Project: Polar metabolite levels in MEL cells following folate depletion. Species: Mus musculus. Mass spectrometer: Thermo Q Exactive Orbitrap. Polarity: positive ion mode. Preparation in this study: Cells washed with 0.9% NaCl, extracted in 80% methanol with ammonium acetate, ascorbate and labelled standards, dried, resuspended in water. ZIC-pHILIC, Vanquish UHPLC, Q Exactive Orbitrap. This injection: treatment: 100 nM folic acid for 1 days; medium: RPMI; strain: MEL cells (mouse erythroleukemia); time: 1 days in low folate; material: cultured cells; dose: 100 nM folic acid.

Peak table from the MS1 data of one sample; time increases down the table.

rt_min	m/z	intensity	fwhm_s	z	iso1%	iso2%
12.27	310.008	4.1e5	15	1	5	-
12.27	274.040	2.2e5	13	1	12	12
12.27	292.982	1.2e5	14	-	-	-
12.27	358.029	1.1e5	17	-	-	-
12.27	272.007	1.1e5	15	-	-	-
12.27	698.971	1.0e5	12	-	-	-
12.27	313.034	5.8e4	13	-	-	-
12.27	554.999	5.7e4	12	-	-	-
12.27	218.974	5.7e4	9	-	-	-
12.31	297.056	6.0e5	14	1	19	13
12.31	215.016	6.0e5	16	-	-	-
12.31	210.061	4.8e5	14	-	-	-
12.31	186.149	9.8e4	352	-	-	-
12.31	142.938	8.1e4	14	-	-	-
12.31	193.034	6.8e4	12	-	-	-
12.31	482.935	5.8e4	13	-	-	-
12.35	372.238	1.4e5	55	-	-	-
12.35	364.203	1.1e5	15	2	43	-
12.35	230.990	9.3e4	14	-	-	-
12.35	285.199	8.8e4	48	-	-	-
12.35	278.012	8.0e4	14	-	-	-
12.35	384.967	7.2e4	46	-	-	-
12.35	236.998	7.2e4	37	-	-	-
12.35	74.060	6.2e4	193	-	-	-
12.36	392.995	7.4e4	15	-	-	-
12.38	353.003	6.3e5	15	1	10	2
12.38	371.013	6.2e5	16	1	11	3
12.38	277.199	1.1e5	197	-	-	-
12.38	384.077	7.3e4	16	-	-	-
12.38	112.050	5.7e4	9	-	-	-
12.42	214.647	9.9e4	23	-	-	-
12.46	606.084	5.0e5	16	1	23	-
12.46	522.988	3.0e5	12	1	16	-
12.46	521.938	1.5e5	13	-	-	-
12.46	289.248	1.1e5	510	1	9	-
12.46	112.051	8.9e4	16	-	-	-
12.46	464.081	8.6e4	12	-	-	-
12.48	404.025	2.3e5	15	1	10	-
12.48	546.987	1.3e5	14	1	20	-
12.50	172.133	3.4e5	465	-	-	-
12.50	154.044	3.0e5	534	-	-	-
12.50	168.138	1.3e5	253	-	-	-
12.50	247.166	9.9e4	225	-	-	-
12.52	527.941	1.6e5	14	-	-	-
12.54	369.249	5.9e5	22	-	-	-
12.54	185.128	1.8e5	23	-	-	-
12.54	744.679	1.4e5	23	-	-	-
12.54	744.770	1.1e5	28	-	-	-
12.54	744.497	9.2e4	12	-	-	-
12.54	401.024	8.4e4	14	-	-	-
12.54	744.952	7.7e4	16	-	-	-
12.54	148.097	7.5e4	240	-	-	-
12.54	172.097	5.5e4	151	-	-	-
12.58	744.862	1.4e5	16	-	-	-
12.58	383.014	9.3e4	14	-	-	-
12.60	370.253	9.9e4	23	1	11	-
12.62	116.071	7.1e5	21	1	6	-
12.62	133.097	4.8e5	19	-	-	-
12.62	744.588	8.1e4	26	-	-	-
12.62	745.043	6.2e4	16	-	-	-
12.66	115.087	1.7e5	19	-	-	-
12.66	179.128	1.4e5	31	-	-	-
12.66	202.647	1.3e5	21	-	-	-
12.70	424.102	6.1e4	13	-	-	-
12.70	404.286	6.1e4	21	-	-	-
12.70	818.946	5.4e4	24	-	-	-
12.72	407.985	1.4e5	18	-	-	-
12.72	453.955	8.8e4	19	1	21	-
12.81	357.249	5.8e5	26	1	17	-
12.81	390.959	1.9e5	31	1	14	-
12.85	189.135	1.6e5	19	-	-	-
12.85	129.139	8.2e4	28	-	-	-
12.89	144.102	4.7e5	19	1	8	-
12.91	340.063	1.9e5	19	1	12	9
12.97	328.057	1.5e5	12	1	6	-
13.01	243.157	1.7e5	24	-	-	-
13.01	988.526	9.0e4	14	-	-	-
13.05	526.997	2.3e5	13	1	12	-
13.05	548.966	1.8e5	13	1	22	-
13.07	988.642	8.1e4	7	-	-	-
13.08	372.035	7.7e4	11	-	-	-
13.10	405.009	1.9e5	13	1	12	-
13.10	442.085	7.8e4	15	1	25	-
13.10	422.036	6.9e4	13	-	-	-
13.10	744.588	5.8e4	7	-	-	-
13.12	598.068	2.1e5	14	1	18	-
13.12	567.946	1.7e5	17	1	28	21
13.15	586.994	3.1e5	16	1	25	-
13.15	561.944	3.0e5	17	1	10	-
13.15	562.993	2.8e5	16	-	-	-
13.15	444.031	2.6e5	16	-	-	-
13.15	152.057	1.3e5	20	-	-	-
13.15	583.926	1.1e5	17	-	-	-
13.15	257.153	1.1e5	10	-	-	-
13.15	585.959	6.7e4	20	-	-	-
13.15	581.004	6.2e4	15	-	-	-
13.15	364.065	6.1e4	18	-	-	-
13.20	659.670	8.5e4	27	-	-	-
13.20	659.978	7.4e4	6	-	-	-
13.20	659.593	6.8e4	9	-	-	-
13.22	247.093	9.3e4	42	-	-	-
13.22	127.061	8.7e4	39	-	-	-
13.22	141.051	5.4e4	162	-	-	-
13.25	857.170	9.8e4	9	-	-	-
13.27	477.063	1.9e5	12	-	-	-
13.27	321.912	5.7e4	72	-	-	-
13.27	780.063	5.4e4	8	-	-	-
13.35	779.882	2.4e5	20	-	-	-
13.37	714.893	7.1e5	36	-	-	-
13.37	659.747	1.6e5	18	-	-	-
13.42	779.973	1.5e5	34	-	-	-
13.45	714.976	4.8e5	30	-	-	-
13.45	779.609	4.5e5	31	-	-	-
13.45	714.392	3.1e5	22	-	-	-
13.45	779.336	2.3e5	43	-	-	-
13.45	857.469	1.8e5	25	-	-	-
13.45	857.570	1.5e5	21	-	-	-
13.45	715.227	9.7e4	19	-	-	-
13.45	857.168	9.2e4	6	-	-	-
13.45	952.632	8.5e4	17	-	-	-
13.45	164.067	8.4e4	161	-	-	-
13.47	714.559	7.2e5	31	-	-	-
13.47	714.475	4.8e5	34	3	168	-
13.47	779.700	4.3e5	28	-	-	-
13.47	715.060	2.6e5	28	-	-	-
13.47	857.369	1.6e5	24	-	-	-
13.47	659.824	1.5e5	24	-	-	-
13.47	659.902	1.3e5	18	-	-	-
13.47	660.057	8.0e4	6	-	-	-
13.47	780.065	6.2e4	10	-	-	-
13.47	142.948	5.7e4	45	-	-	-
13.50	779.427	3.9e5	31	-	-	-
13.50	167.154	2.4e5	303	-	-	-
13.50	857.269	1.8e5	24	-	-	-
13.50	171.185	8.9e4	55	-	-	-
13.50	857.769	7.7e4	28	-	-	-
13.50	714.307	6.6e4	12	-	-	-
13.50	952.409	6.3e4	22	-	-	-
13.50	186.124	6.0e4	19	-	-	-
13.50	256.101	8.5e4	40	-	-	-
13.52	779.518	4.3e5	40	-	-	-
13.55	255.097	7.7e5	40	-	-	-
13.55	779.791	3.0e5	36	-	-	-
13.55	715.144	1.5e5	25	-	-	-
13.55	857.669	1.0e5	28	-	-	-
13.57	779.244	1.2e5	37	-	-	-
13.57	881.605	7.0e4	10	-	-	-
13.57	216.632	5.4e4	24	-	-	-
13.60	793.646	1.1e5	9	-	-	-
13.60	835.154	7.5e4	6	-	-	-
13.60	933.227	5.8e4	9	-	-	-
13.65	991.742	1.2e5	6	-	-	-
13.65	933.406	1.1e5	6	-	-	-
13.65	793.495	9.2e4	10	-	-	-
13.65	881.493	8.8e4	6	-	-	-
13.65	835.573	7.6e4	6	-	-	-
13.65	149.013	5.3e4	55	-	-	-
13.70	793.545	7.8e4	6	-	-	-
13.70	709.971	7.0e4	4	-	-	-
13.70	881.772	6.1e4	12	-	-	-
13.72	146.980	4.2e5	253	-	-	-
13.72	659.902	1.3e5	6	-	-	-
13.72	933.641	9.6e4	6	-	-	-
13.72	835.309	8.6e4	12	-	-	-
13.72	659.671	7.5e4	6	-	-	-
13.75	130.086	3.6e5	19	-	-	-
13.75	154.124	2.1e5	18	-	-	-
13.75	212.212	1.4e5	184	-	-	-
13.75	991.616	1.0e5	16	-	-	-
13.75	991.553	8.0e4	6	-	-	-
13.75	199.091	7.4e4	19	-	-	-
13.75	154.130	6.3e4	13	-	-	-
13.75	539.993	6.0e4	15	1	14	-
13.75	84.081	5.5e4	28	-	-	-
13.77	90.095	1.1e5	18	-	-	-
13.77	128.071	9.4e4	34	-	-	-
13.80	933.224	6.0e4	6	-	-	-
13.82	933.463	1.2e5	22	-	-	-
13.87	933.406	1.5e5	10	-	-	-
13.87	835.413	6.9e4	7	-	-	-
13.90	991.806	6.6e4	6	-	-	-
13.92	779.246	5.7e4	8	-	-	-
13.92	659.746	5.4e4	10	-	-	-
14.02	793.544	9.2e4	6	-	-	-
14.02	156.149	6.7e4	87	-	-	-
14.05	162.929	7.6e4	52	-	-	-
14.05	991.804	7.3e4	6	-	-	-
14.05	933.169	6.8e4	6	-	-	-
14.10	175.109	2.9e5	22	-	-	-
14.10	141.139	1.8e5	343	-	-	-
14.12	835.205	9.5e4	16	-	-	-
14.12	144.927	8.7e4	68	-	-	-
14.12	185.165	6.9e4	63	-	-	-
14.12	153.051	5.7e4	179	-	-	-
14.15	70.065	2.1e5	7	-	-	-
14.15	203.183	6.2e4	19	-	-	-
14.17	89.107	1.1e5	60	-	-	-
14.20	184.181	4.1e5	336	-	-	-
14.20	144.138	8.6e4	57	-	-	-
14.20	197.017	7.6e4	120	-	-	-
14.20	136.022	5.3e4	187	-	-	-
14.22	175.111	7.7e5	10	-	-	-
14.22	175.180	1.9e5	9	-	-	-
14.22	253.096	9.6e4	7	-	-	-
14.24	175.093	9.9e4	6	-	-	-
14.24	160.181	5.9e4	12	-	-	-
14.27	175.056	2.5e5	15	-	-	-
14.27	175.106	1.7e5	23	-	-	-
14.27	143.082	5.4e4	7	-	-	-
14.29	175.112	7.5e5	13	-	-	-
14.29	70.065	4.9e5	15	-	-	-
14.29	175.131	1.8e5	7	-	-	-
14.29	112.112	9.2e4	41	-	-	-
14.32	158.092	4.7e5	25	-	-	-
14.32	202.180	4.1e5	536	-	-	-
14.32	219.083	3.9e5	26	-	-	-
14.32	203.223	2.9e5	37	-	-	-
14.32	359.238	2.2e5	13	1	17	-
14.32	779.426	2.2e5	6	-	-	-
14.32	218.186	2.1e5	61	-	-	-
14.32	857.565	1.0e5	7	-	-	-
14.32	235.057	9.4e4	20	-	-	-
14.32	91.743	8.5e4	22	-	-	-
14.32	147.162	6.9e4	7	-	-	-
14.32	245.222	5.6e4	7	-	-	-
14.32	259.075	5.4e4	6	-	-	-
14.34	371.212	4.3e5	14	1	19	-
14.34	386.206	4.3e5	15	1	17	-
14.34	393.194	1.5e5	14	1	7	-
14.34	213.075	1.2e5	22	-	-	-
14.34	157.108	1.2e5	22	-	-	-
14.34	558.986	1.1e5	18	-	-	-
14.34	415.176	6.8e4	16	-	-	-
14.34	381.220	6.4e4	16	-	-	-
14.34	545.324	5.7e4	10	-	-	-
14.37	112.087	5.0e5	22	-	-	-
14.37	219.109	5.0e5	19	-	-	-
14.37	173.103	3.7e5	23	-	-	-
14.37	116.071	3.2e5	29	-	-	-
14.37	129.113	2.4e5	21	-	-	-
14.37	779.700	2.0e5	7	-	-	-
14.37	148.108	1.5e5	19	-	-	-
14.37	254.092	1.5e5	22	-	-	-
14.37	580.955	1.1e5	13	-	-	-
14.37	247.176	1.0e5	18	-	-	-
14.37	292.197	9.9e4	10	-	-	-
14.37	241.154	9.3e4	67	-	-	-
14.37	235.098	6.9e4	10	-	-	-
14.37	213.066	6.3e4	13	-	-	-
14.37	391.052	6.1e4	20	-	-	-
14.39	145.108	3.7e5	22	-	-	-
14.39	175.181	2.5e5	16	-	-	-
14.39	146.092	2.1e5	25	-	-	-
14.39	174.088	2.1e5	21	-	-	-
14.39	184.130	1.6e5	19	-	-	-
14.39	238.115	1.5e5	23	-	-	-
14.39	207.109	1.1e5	22	-	-	-
14.39	128.082	9.0e4	26	-	-	-
14.39	114.055	8.4e4	41	-	-	-
14.39	73.063	6.9e4	18	-	-	-
14.41	184.124	5.2e5	28	-	-	-
14.41	436.342	2.0e5	331	-	-	-
14.41	195.123	1.9e5	417	-	-	-
14.41	245.233	1.7e5	46	-	-	-
14.41	857.467	7.5e4	9	-	-	-
14.41	241.065	7.4e4	19	-	-	-
14.41	175.041	7.2e4	20	-	-	-
14.41	179.090	6.6e4	23	-	-	-
14.41	409.158	6.1e4	4	-	-	-
14.41	252.144	5.9e4	7	-	-	-
14.42	428.036	1.1e5	16	1	7	-
14.44	138.105	4.5e5	22	-	-	-
14.44	131.101	1.4e5	22	-	-	-
14.44	358.233	6.1e4	12	-	-	-
14.44	259.075	5.4e4	9	-	-	-
14.46	175.128	5.4e5	21	-	-	-
14.46	136.103	1.6e5	21	-	-	-
14.46	779.790	1.1e5	6	-	-	-
14.46	185.118	7.1e4	21	-	-	-
14.46	227.175	5.8e4	275	-	-	-
14.46	539.992	5.3e4	18	-	-	-
14.49	215.223	1.0e5	41	-	-	-
14.49	140.126	1.0e5	342	-	-	-
14.49	779.152	8.4e4	6	-	-	-
14.54	779.608	1.2e5	19	-	-	-
14.59	155.107	5.5e4	117	-	-	-
14.61	175.113	3.5e5	6	-	-	-
14.61	158.081	5.3e4	255	-	-	-
14.64	714.643	2.1e5	19	-	-	-
14.64	252.163	1.5e5	23	2	37	-
14.64	779.426	1.1e5	12	-	-	-
14.64	180.086	8.0e4	84	-	-	-
14.66	144.982	4.8e5	139	-	-	-
14.66	175.127	2.5e5	12	-	-	-
14.66	714.560	1.5e5	9	-	-	-
14.66	714.475	1.5e5	22	-	-	-
14.66	175.129	1.1e5	10	-	-	-
14.66	200.128	5.6e4	222	-	-	-
14.69	229.199	7.7e4	146	-	-	-
14.74	779.519	9.4e4	15	-	-	-
14.74	120.102	6.3e4	154	-	-	-
14.76	198.112	6.1e4	258	-	-	-
14.79	714.559	1.6e5	16	-	-	-
14.81	175.113	9.8e4	10	-	-	-
14.81	148.060	6.4e4	250	-	-	-
14.81	131.118	5.7e4	263	-	-	-
14.89	182.165	2.1e5	321	-	-	-
14.96	217.191	7.9e4	256	-	-	-
14.99	714.895	9.3e4	11	-	-	-
14.99	340.268	6.8e4	256	-	-	-
15.14	291.640	7.9e4	3	-	-	-
15.26	156.150	7.1e4	278	-	-	-
15.29	156.077	6.9e4	193	-	-	-
15.36	714.558	7.7e4	8	-	-	-
15.44	257.933	7.6e4	14	-	-	-
15.44	148.097	6.4e4	265	-	-	-
15.46	159.149	3.4e5	333	-	-	-
15.46	714.477	7.2e4	6	-	-	-
15.49	285.199	5.7e4	249	-	-	-
15.54	210.196	2.0e5	329	-	-	-
15.76	164.067	9.4e4	243	-	-	-
15.79	714.726	6.3e4	5	-	-	-
15.79	714.810	5.4e4	9	-	-	-
15.91	116.045	5.8e4	38	-	-	-
16.09	257.153	6.0e4	8	-	-	-
16.19	270.148	6.2e4	54	-	-	-
16.27	176.139	7.9e4	69	-	-	-
16.39	153.051	5.5e4	266	-	-	-
16.57	287.244	1.7e5	69	-	-	-
16.59	163.133	5.4e4	240	-	-	-
16.92	346.982	7.5e4	156	-	-	-
17.10	158.118	5.7e4	265	-	-	-
17.22	159.168	7.6e4	110	-	-	-
17.50	311.945	5.4e4	173	-	-	-
17.58	174.001	8.1e4	131	-	-	-
17.58	250.994	6.1e4	100	-	-	-
17.58	221.017	5.4e4	199	-	-	-
17.60	143.154	1.9e5	339	-	-	-
17.60	256.983	5.4e4	125	-	-	-
17.73	185.165	8.2e4	272	-	-	-
17.93	351.937	1.1e5	171	-	-	-
17.93	144.138	9.0e4	253	-	-	-
17.98	125.071	1.5e5	271	-	-	-
17.98	340.248	5.5e4	62	1	9	-
18.10	233.967	8.0e4	171	-	-	-
18.23	197.017	1.8e5	186	-	-	-
18.23	297.960	6.2e4	101	-	-	-
18.26	198.001	1.3e5	195	-	-	-
18.26	102.013	8.6e4	163	-	-	-
18.26	155.990	7.3e4	146	-	-	-
18.31	273.960	1.0e5	115	-	-	-
18.38	143.040	5.5e5	198	-	-	-
18.41	374.903	1.1e5	154	1	18	-
18.41	120.024	7.4e4	137	-	-	-
18.43	181.939	9.2e4	24	-	-	-
18.46	119.040	1.1e5	137	-	-	-
18.56	296.926	9.6e4	52	-	-	-
18.61	362.898	6.7e4	12	-	-	-
18.63	89.107	2.4e5	84	-	-	-
18.66	203.223	2.5e5	65	1	13	-
18.66	218.949	7.0e4	39	-	-	-
18.68	147.162	5.3e4	161	-	-	-
18.71	126.055	8.1e4	263	-	-	-
18.73	122.006	5.5e4	24	-	-	-
18.78	140.971	5.8e5	15	-	-	-
18.78	250.051	7.0e4	10	-	-	-
18.81	144.927	2.9e5	27	-	-	-
18.81	162.929	2.1e5	19	-	-	-
18.83	186.944	2.1e5	14	-	-	-
18.83	226.936	1.8e5	24	-	-	-
18.83	378.905	7.9e4	10	-	-	-
18.83	166.951	6.7e4	12	-	-	-
18.83	136.022	5.3e4	65	-	-	-
18.85	128.961	7.7e5	20	-	-	-
18.85	202.921	3.2e5	17	-	-	-
18.85	128.992	3.1e5	4	-	-	-
18.85	206.943	2.8e5	17	-	-	-
18.85	136.950	8.4e4	34	-	-	-
18.85	226.904	7.1e4	7	-	-	-
18.85	256.058	6.9e4	11	-	-	-
18.85	356.855	6.9e4	4	-	-	-
18.85	111.055	6.6e4	6	-	-	-
18.88	128.946	4.3e5	13	-	-	-
18.88	127.969	6.8e4	7	-	-	-
18.88	296.051	6.7e4	9	-	-	-
18.88	277.199	6.1e4	4	-	-	-
18.88	169.005	6.0e4	6	-	-	-
18.90	484.895	4.9e5	48	1	13	-
18.90	234.929	4.0e5	7	-	-	-
18.90	168.938	1.9e5	9	-	-	-
18.90	250.891	1.5e5	6	-	-	-
18.90	140.068	9.3e4	13	-	-	-
18.90	340.864	8.6e4	6	-	-	-
18.90	261.121	6.0e4	6	-	-	-
18.90	434.333	5.3e4	3	-	-	-
18.92	268.893	2.5e5	14	-	-	-
18.92	168.953	2.3e5	6	-	-	-
18.92	360.891	1.2e5	3	-	-	-
18.92	616.814	1.0e5	6	-	-	-
18.92	112.112	1.0e5	28	-	-	-
